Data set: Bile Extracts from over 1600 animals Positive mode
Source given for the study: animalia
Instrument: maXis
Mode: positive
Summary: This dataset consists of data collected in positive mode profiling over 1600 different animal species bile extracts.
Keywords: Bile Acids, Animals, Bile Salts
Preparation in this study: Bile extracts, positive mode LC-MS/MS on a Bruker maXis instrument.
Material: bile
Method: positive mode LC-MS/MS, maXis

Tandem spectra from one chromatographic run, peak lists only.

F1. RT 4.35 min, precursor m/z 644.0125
mass, abundance (%)
536.2030, 4.2
554.2457, 100.0
555.2462, 28.5
556.2482, 10.0
572.2575, 8.5

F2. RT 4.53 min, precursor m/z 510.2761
mass, abundance (%)
107.0961, 7.0
120.0088, 6.4
282.1453, 5.3
319.2261, 5.4
370.1622, 5.6
412.2888, 9.7
420.1682, 5.2
474.2637, 22.0
475.2697, 8.2
476.1963, 6.9
486.2751, 7.4
491.2466, 6.5
492.2679, 6.1
510.2748, 100.0

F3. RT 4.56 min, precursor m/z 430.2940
mass, abundance (%)
132.0734, 47.8
145.1062, 51.6
171.1200, 47.1
175.9897, 53.5
187.0958, 50.3
209.1422, 49.7
213.1582, 70.0
215.1569, 47.8
227.1544, 52.9
319.1989, 84.1
319.2436, 88.5
337.2552, 100.0
349.1568, 54.1
356.1164, 49.7

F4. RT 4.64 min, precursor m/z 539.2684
mass, abundance (%)
148.0048, 38.3
359.2337, 23.2
377.2419, 34.2
395.2560, 53.4
396.2448, 10.4
413.1832, 9.7
413.2254, 33.7
413.2690, 100.0
414.2671, 33.9
461.3229, 13.7
484.2428, 19.1
485.2429, 10.8
502.2632, 16.4
503.2522, 10.4

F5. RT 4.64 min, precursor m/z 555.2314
mass, abundance (%)
227.1308, 4.2
230.1445, 5.5
250.1806, 5.8
377.2582, 8.8
395.2596, 5.7
396.2709, 5.4
413.2160, 5.1
413.2536, 9.1
501.1749, 6.4
503.1983, 4.6
536.2115, 7.6
537.2012, 7.8
538.2394, 11.1
555.2321, 100.0

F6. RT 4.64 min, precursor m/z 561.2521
mass, abundance (%)
107.0748, 6.0
135.0040, 7.6
142.9321, 5.5
163.1081, 5.5
244.0085, 5.3
284.9826, 5.2
294.9707, 5.6
337.2479, 6.6
382.3192, 7.2
499.7509, 7.5
559.2112, 6.4
561.2509, 100.0

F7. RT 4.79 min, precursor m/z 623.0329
mass, abundance (%)
289.9447, 6.9
331.9506, 11.5
351.9601, 11.2
393.9682, 19.9
413.9757, 16.8
415.9705, 12.0
455.9857, 22.6
457.9802, 6.3
475.9957, 24.0
477.9875, 38.3
540.0061, 96.9
541.0067, 13.4
558.0181, 31.6
623.0328, 100.0

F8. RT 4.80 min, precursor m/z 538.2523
mass, abundance (%)
148.0041, 4.2
184.0800, 2.1
284.0362, 1.4
459.2952, 1.7
484.2047, 1.1
484.2495, 1.7
502.2272, 10.4
502.4253, 1.2
503.2372, 6.5
504.2523, 1.3
520.2424, 22.2
521.2626, 5.3
522.2475, 1.8
538.2491, 100.0

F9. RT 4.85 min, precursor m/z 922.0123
mass, abundance (%)
104.1073, 3.4
422.2209, 5.0
544.2264, 3.1
544.2704, 6.8
545.2692, 4.0
555.2368, 2.8
644.0105, 2.9
654.1970, 3.0
789.9992, 10.7
791.8162, 2.9
837.9845, 3.4
922.0161, 100.0

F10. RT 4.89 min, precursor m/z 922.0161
mass, abundance (%)
301.1406, 2.4
337.2051, 2.3
422.2351, 2.6
461.3193, 2.3
544.2578, 5.8
577.2916, 3.6
602.3096, 2.6
677.9991, 5.2
686.7205, 2.5
731.0289, 2.5
780.9838, 2.9
789.9920, 3.6
922.0178, 100.0

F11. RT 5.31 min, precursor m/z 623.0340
mass, abundance (%)
289.9435, 7.7
331.9576, 11.9
351.9631, 9.1
353.9605, 7.4
393.9728, 20.1
413.9753, 12.5
415.9697, 12.7
455.9869, 22.2
475.9952, 27.3
477.9901, 40.5
540.0050, 100.0
541.0092, 15.2
558.0191, 39.7
623.0314, 81.3

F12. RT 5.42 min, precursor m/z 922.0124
mass, abundance (%)
134.9970, 5.6
181.0882, 4.1
247.9075, 3.8
283.2570, 4.3
316.9523, 4.4
412.8149, 3.8
437.1730, 7.2
561.2904, 4.4
789.9868, 5.8
922.0150, 100.0
